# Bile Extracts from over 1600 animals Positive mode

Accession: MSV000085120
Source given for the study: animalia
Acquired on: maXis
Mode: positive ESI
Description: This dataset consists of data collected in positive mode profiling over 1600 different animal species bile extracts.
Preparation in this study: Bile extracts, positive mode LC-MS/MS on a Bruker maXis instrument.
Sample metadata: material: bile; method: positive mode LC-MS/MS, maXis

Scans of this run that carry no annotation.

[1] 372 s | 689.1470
Dominant, 25-100%: 349.0576, 363.0738, 364.0770
Intermediate, 5-25%: 184.0676, 350.0618, 365.1333, 367.0727, 381.0692
Minor, 0-5%: 112.0888, 351.0585, 366.1335

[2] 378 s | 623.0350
Dominant, 25-100%: 301.1409, 327.0767, 477.9899, 540.0069, 623.0317
Intermediate, 5-25%: 149.0244, 184.0708, 289.9341, 328.0785, 331.9482, 349.0602, 351.9608, 393.9674, 413.9729, 415.9682, 455.9845, 475.9956, 558.0143

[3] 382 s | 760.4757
Dominant, 25-100%: 341.3028
Intermediate, 5-25%: 184.0731, 216.0639, 310.3101, 342.3060, 464.3099, 482.3238
Minor, 0-5%: 343.3102, 483.3220

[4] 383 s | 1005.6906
Dominant, 25-100%: 184.0730, 524.3684, 525.3724
Intermediate, 5-25%: 104.1084, 506.3572
Minor, 0-5%: 526.3790

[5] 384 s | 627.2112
Dominant, 25-100%: 301.1385
Intermediate, 5-25%: 184.0758, 302.1431, 349.0581
Minor, 0-5%: 301.0675, 303.1382

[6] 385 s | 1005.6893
Dominant, 25-100%: 184.0735, 524.3695, 525.3726
Intermediate, 5-25%: 104.1094, 506.3582
Minor, 0-5%: 526.3750

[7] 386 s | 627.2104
Dominant, 25-100%: 301.1389
Intermediate, 5-25%: 302.1428, 349.0601

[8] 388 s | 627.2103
Dominant, 25-100%: 301.1394
Intermediate, 5-25%: 302.1394, 349.0591

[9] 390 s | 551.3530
Dominant, 25-100%: 184.0739, 551.3540
Intermediate, 5-25%: 104.1093, 461.2585
Minor, 0-5%: 185.0761, 207.9991, 341.2839, 341.3016

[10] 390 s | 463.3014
Dominant, 25-100%: 294.3149, 463.3020
Intermediate, 5-25%: 184.0722, 312.3232
Minor, 0-5%: 155.0117, 295.3219, 364.3291, 392.2911, 448.3172

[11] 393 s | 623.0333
Dominant, 25-100%: 301.1396, 327.0746, 477.9864, 540.0067, 558.0118, 623.0303
Intermediate, 5-25%: 184.0731, 289.9447, 328.0810, 331.9477, 349.0575, 351.9636, 393.9675, 413.9743, 415.9719, 455.9823, 475.9900, 539.9185

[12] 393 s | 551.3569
Dominant, 25-100%: 184.0740, 551.3533
Intermediate, 5-25%: 104.1086, 125.0025, 212.1043, 341.3044, 461.2638
Minor, 0-5%: 198.9758, 212.0812, 301.1435, 463.2278

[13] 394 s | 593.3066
Dominant, 25-100%: 301.1395, 315.1545
Intermediate, 5-25%: 245.0766, 302.1434, 316.1565

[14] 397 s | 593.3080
Dominant, 25-100%: 301.1403, 315.1533
Intermediate, 5-25%: 184.0690, 301.0911, 302.1410, 316.1561
Minor, 0-5%: 245.0825, 303.1437

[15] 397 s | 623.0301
Dominant, 25-100%: 301.1372, 327.0775, 393.9664, 455.9848, 475.9898, 477.9894, 540.0056, 558.0189, 623.0325
Intermediate, 5-25%: 149.0260, 184.0742, 283.0227, 289.9422, 331.9527, 341.2997, 413.9790, 415.9749, 541.0112

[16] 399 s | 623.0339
Dominant, 25-100%: 301.1399, 327.0753, 475.9867, 477.9858, 540.0065, 558.0132, 623.0315
Intermediate, 5-25%: 149.0227, 184.0749, 331.9530, 341.3014, 349.0576, 351.9575, 393.9694, 413.9771, 415.9675, 455.9870, 541.0082

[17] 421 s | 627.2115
Dominant, 25-100%: 301.1397
Intermediate, 5-25%: 301.0681, 302.1434, 349.0618, 624.0288

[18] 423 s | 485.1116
Dominant, 25-100%: 485.1091
Intermediate, 5-25%: 147.0818, 184.0748, 223.0672, 225.0501, 226.0402, 227.0386, 263.0456, 299.0523, 300.0669, 301.0630, 302.0641, 319.1064, 341.3093, 375.1786, 450.3491, 451.3408
Minor, 0-5%: 285.0288

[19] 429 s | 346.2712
Dominant, 25-100%: 233.0415, 327.0743
Intermediate, 5-25%: 121.1029, 131.0838, 152.0681, 153.0717, 215.0302, 229.0829, 230.1078, 234.0351, 251.0495, 287.2353, 326.9806, 328.0293, 328.0682, 329.0830, 343.1910, 344.1734

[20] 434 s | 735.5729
Dominant, 25-100%: 184.0729, 379.2802
Intermediate, 5-25%: 380.2837

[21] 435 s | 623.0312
Dominant, 25-100%: 393.9685, 455.9834, 477.9868, 540.0032, 558.0129, 623.0317
Intermediate, 5-25%: 125.9908, 269.9392, 289.9406, 301.1405, 327.0802, 331.9465, 351.9588, 413.9803, 415.9731, 457.9832, 475.9968, 541.0056

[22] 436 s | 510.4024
Dominant, 25-100%: 105.0738, 133.0664, 336.2974, 337.2968, 450.3378, 451.3472, 468.3525
Intermediate, 5-25%: 133.0415, 134.0683, 184.0729, 212.1186, 253.1268, 256.2539, 336.2459, 348.2730, 348.2981, 452.3541, 469.3573

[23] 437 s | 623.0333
Dominant, 25-100%: 393.9687, 477.9895, 540.0047, 558.0184, 623.0296
Intermediate, 5-25%: 125.9899, 301.1400, 327.0792, 331.9528, 349.2119, 351.9537, 413.9790, 415.9711, 455.9807, 457.9829, 475.9957, 478.9720, 541.0078

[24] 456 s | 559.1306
Dominant, 25-100%: 559.1301
Minor, 0-5%: 223.0665, 224.0644, 225.0453, 226.0437, 227.0406, 228.0404, 285.0085, 286.0071, 287.0036, 299.0589, 300.0566, 301.0583, 302.0607, 355.0676, 356.0702, 357.0697, 358.0626

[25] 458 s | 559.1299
Dominant, 25-100%: 559.1297
Intermediate, 5-25%: 225.0450
Minor, 0-5%: 223.0631, 224.0672, 226.0450, 227.0409, 285.0108, 286.0104, 287.0039, 299.0606, 300.0649, 301.0576, 302.0364, 302.0573, 304.0163, 356.0619, 357.0694, 358.0711

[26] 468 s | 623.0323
Dominant, 25-100%: 393.9724, 455.9927, 475.9925, 477.9882, 540.0046, 558.0141, 623.0327
Intermediate, 5-25%: 269.9380, 289.9363, 301.1334, 331.9556, 351.9599, 353.9536, 413.9731, 415.9721, 457.9850, 478.9838, 541.0134

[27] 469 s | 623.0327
Dominant, 25-100%: 393.9687, 475.9964, 477.9906, 540.0038, 558.0169, 623.0327
Intermediate, 5-25%: 247.9308, 274.9300, 289.9439, 291.9413, 301.1396, 331.9546, 373.9641, 413.9742, 415.9726, 455.9846, 457.9747, 541.0104

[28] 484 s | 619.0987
Dominant, 25-100%: 540.0107, 558.0149, 619.0936
Intermediate, 5-25%: 236.1754, 287.9514, 289.9462, 311.9335, 331.9502, 393.9734, 395.9686, 413.9771, 414.9711, 415.9709, 455.9889, 475.9994, 477.9848, 478.9944, 539.9082

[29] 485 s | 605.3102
Dominant, 25-100%: 563.2621, 564.2610, 605.3118
Intermediate, 5-25%: 165.0947, 301.1429, 563.1397, 565.2700
Minor, 0-5%: 504.2517

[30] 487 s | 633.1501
Dominant, 25-100%: 633.1516
Minor, 0-5%: 223.0618, 225.0446, 227.0462, 285.0127, 286.0107, 287.0082, 299.0610, 300.0570, 301.0548, 303.0207, 355.0670, 356.0708, 357.0671, 358.0668, 359.0358, 361.0209, 431.0916

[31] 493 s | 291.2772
Dominant, 25-100%: 291.2755
Intermediate, 5-25%: 109.0735, 110.0905, 121.0738, 136.0920, 236.2258, 263.2396, 276.2173, 276.2581

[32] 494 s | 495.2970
Dominant, 25-100%: 184.0698, 495.2972
Intermediate, 5-25%: 104.1057, 184.8915, 382.3742
Minor, 0-5%: 121.1035, 162.0544, 268.2608, 268.2948, 275.1682, 294.9331, 314.1320, 336.3518, 340.0363

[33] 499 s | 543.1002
Dominant, 25-100%: 543.1018
Intermediate, 5-25%: 135.0015, 200.9559, 256.2693, 301.0693, 307.1906, 312.2638, 486.4332, 540.4965
Minor, 0-5%: 200.9308

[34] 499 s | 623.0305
Dominant, 25-100%: 455.9798, 477.9868, 540.0027, 558.0148, 623.0284
Intermediate, 5-25%: 287.9512, 290.9320, 301.1356, 331.9533, 351.9442, 393.9640, 395.9664, 413.9774, 415.9739, 475.9972, 478.9829, 541.0125, 559.0192

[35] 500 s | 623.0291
Dominant, 25-100%: 393.9691, 455.9838, 475.9950, 477.9872, 540.0056, 558.0197, 623.0338
Intermediate, 5-25%: 248.9845, 269.9375, 291.9370, 329.9653, 331.9501, 395.9638, 413.9757, 415.9671, 457.9861, 539.9241, 541.0022

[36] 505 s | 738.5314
Dominant, 25-100%: 184.0707, 595.4693, 596.4791, 597.4787, 598.4802
Intermediate, 5-25%: 105.0734, 121.1035, 133.1051, 159.1141, 211.2038, 254.2477, 263.2339, 285.2417, 299.0652, 306.2773, 544.2675, 599.4918, 601.5105

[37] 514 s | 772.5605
Dominant, 25-100%: 184.0739, 198.0896
Intermediate, 5-25%: 575.5023
Minor, 0-5%: 100.1149, 185.0693

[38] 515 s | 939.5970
Dominant, 25-100%: 939.5956
Minor, 0-5%: 146.9823, 184.0748, 200.9418, 226.9499, 527.3073, 528.2869, 621.4825, 622.4859, 661.4075, 679.4913, 738.1436, 745.4826, 803.4879, 804.5488, 805.5612, 937.5285, 937.5776

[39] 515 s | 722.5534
Dominant, 25-100%: 722.5533
Intermediate, 5-25%: 184.0719
Minor, 0-5%: 109.1033, 125.0026, 203.0599, 301.1409, 362.2473, 385.2743, 442.2901, 539.4528, 545.1105, 560.4936

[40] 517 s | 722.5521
Dominant, 25-100%: 722.5546
Intermediate, 5-25%: 184.0736
Minor, 0-5%: 146.9866, 185.0781, 200.9579, 203.0561, 301.1496, 361.2729, 362.2316, 385.2766, 441.3001, 542.4333, 542.4802, 560.5023, 665.3979

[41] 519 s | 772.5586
Dominant, 25-100%: 184.0733, 198.0878
Intermediate, 5-25%: 100.1142, 185.0784, 575.5017, 576.5038, 577.5087, 578.5237
Minor, 0-5%: 164.0110

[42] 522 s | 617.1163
Dominant, 25-100%: 617.1150
Minor, 0-5%: 216.9162, 223.0664, 225.0411, 287.0084, 299.0259, 299.0601, 300.0514, 300.0757, 301.0589, 302.0557, 337.1020, 355.0623, 356.0548, 357.0629, 539.9921, 574.3188, 615.4478

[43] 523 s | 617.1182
Dominant, 25-100%: 617.1169
Intermediate, 5-25%: 299.0563
Minor, 0-5%: 223.0633, 224.0614, 225.0440, 226.0409, 227.0336, 288.0091, 300.0625, 301.0551, 302.0564, 303.0125, 305.0135, 337.1023, 356.0640, 357.0626, 358.0489, 540.0065

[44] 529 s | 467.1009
Dominant, 25-100%: 467.0989
Intermediate, 5-25%: 97.0985, 135.0384, 465.2288

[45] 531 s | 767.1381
Dominant, 25-100%: 623.5003, 767.1382
Intermediate, 5-25%: 121.1048, 184.0735, 203.1764, 330.2772, 337.2732, 338.2754, 339.2941, 624.5063, 627.5361, 765.1777
Minor, 0-5%: 119.0873, 133.0946, 147.1187, 201.1657, 226.9508, 263.2303

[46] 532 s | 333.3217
Dominant, 25-100%: 333.3247
Intermediate, 5-25%: 123.0917, 124.0971, 135.0910, 167.9973, 304.2912, 318.2975
Minor, 0-5%: 331.3235

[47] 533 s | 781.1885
Dominant, 25-100%: 781.1882
Intermediate, 5-25%: 184.0736
Minor, 0-5%: 185.0740, 223.0621, 299.0637, 300.0633, 301.0603, 355.0681, 356.0676, 357.0666, 359.0247, 361.0262

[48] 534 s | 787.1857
Dominant, 25-100%: 184.0723, 783.1871, 784.1851, 785.1823
Intermediate, 5-25%: 185.0754, 787.1835

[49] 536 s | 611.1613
Dominant, 25-100%: 611.1621
Minor, 0-5%: 158.9667, 169.0486, 200.9448, 204.9431, 225.0434, 299.0616, 300.0494, 301.0602, 337.1070, 355.0535, 356.0703, 411.3152, 544.2673, 545.2404, 546.2752, 609.2052, 609.3503

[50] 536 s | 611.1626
Dominant, 25-100%: 611.1614
Minor, 0-5%: 158.9502, 163.0341, 167.0585, 184.8883, 200.9477, 223.0656, 225.0502, 227.0619, 275.0372, 285.0180, 297.2472, 299.0619, 466.2072, 544.2596, 545.2653, 609.1994, 609.3738

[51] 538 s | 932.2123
Dominant, 25-100%: 818.5657, 932.2083
Intermediate, 5-25%: 101.0462, 164.0106, 226.9455, 301.1411, 305.9667, 336.9247, 354.8961, 524.8211, 621.4738, 745.4793, 762.5175, 804.5583, 819.5754, 864.5662, 930.1767, 930.6118

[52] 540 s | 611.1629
Dominant, 25-100%: 611.1617
Intermediate, 5-25%: 135.0087, 200.9507, 544.2724, 608.5068
Minor, 0-5%: 134.9928, 150.0951, 184.0790, 206.8955, 207.0028, 225.0705, 270.9711, 273.0486, 299.1312, 608.4616, 609.0876, 609.1432, 609.5068

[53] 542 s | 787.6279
Dominant, 25-100%: 184.0740, 405.3103, 406.3132, 423.3222
Intermediate, 5-25%: 164.0072, 185.0768, 407.3175, 424.3208, 446.3392, 645.4771, 785.1737
Minor, 0-5%: 120.9683, 784.1959

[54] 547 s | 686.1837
Dominant, 25-100%: 223.0623, 225.0434, 245.0776, 285.0067, 299.0623, 355.0710, 356.0718, 683.2169, 684.2484
Intermediate, 5-25%: 246.0819, 297.0740, 299.0188, 300.0673, 301.0550, 359.0262, 372.0999, 373.0697, 429.0883

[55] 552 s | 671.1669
Dominant, 25-100%: 671.1655
Intermediate, 5-25%: 178.8962, 223.0469, 225.0417, 233.1530, 299.0365, 299.0656, 344.9521, 355.0623, 356.0751, 359.0235, 373.0467
Minor, 0-5%: 162.9099, 240.1031, 285.0248, 300.0575, 372.1059, 669.1913

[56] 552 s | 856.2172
Dominant, 25-100%: 184.0721, 856.2158
Intermediate, 5-25%: 184.0451, 185.0683, 198.0927, 355.0522, 356.1906, 372.0506, 492.8346, 599.4774, 797.4943

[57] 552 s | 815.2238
Dominant, 25-100%: 167.0545, 184.0737, 239.0939, 285.0112, 299.0637, 355.0725, 359.0245
Intermediate, 5-25%: 185.0822, 212.1036, 225.0471, 241.0885, 281.0566, 300.0634, 344.9845, 356.0666, 357.0740, 415.0369, 418.9949

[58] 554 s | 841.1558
Dominant, 25-100%: 841.1533
Intermediate, 5-25%: 184.0730
Minor, 0-5%: 154.0858, 173.1275, 270.2904, 280.2582, 282.2812, 356.0797, 357.2703, 573.1950, 662.6187, 747.5101, 777.5222, 785.4807, 796.4858, 808.4566, 837.5558, 839.1784

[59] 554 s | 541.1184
Dominant, 25-100%: 541.1182
Minor, 0-5%: 299.0572, 300.0609, 301.0576

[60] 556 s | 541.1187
Dominant, 25-100%: 541.1180
Minor, 0-5%: 301.0559
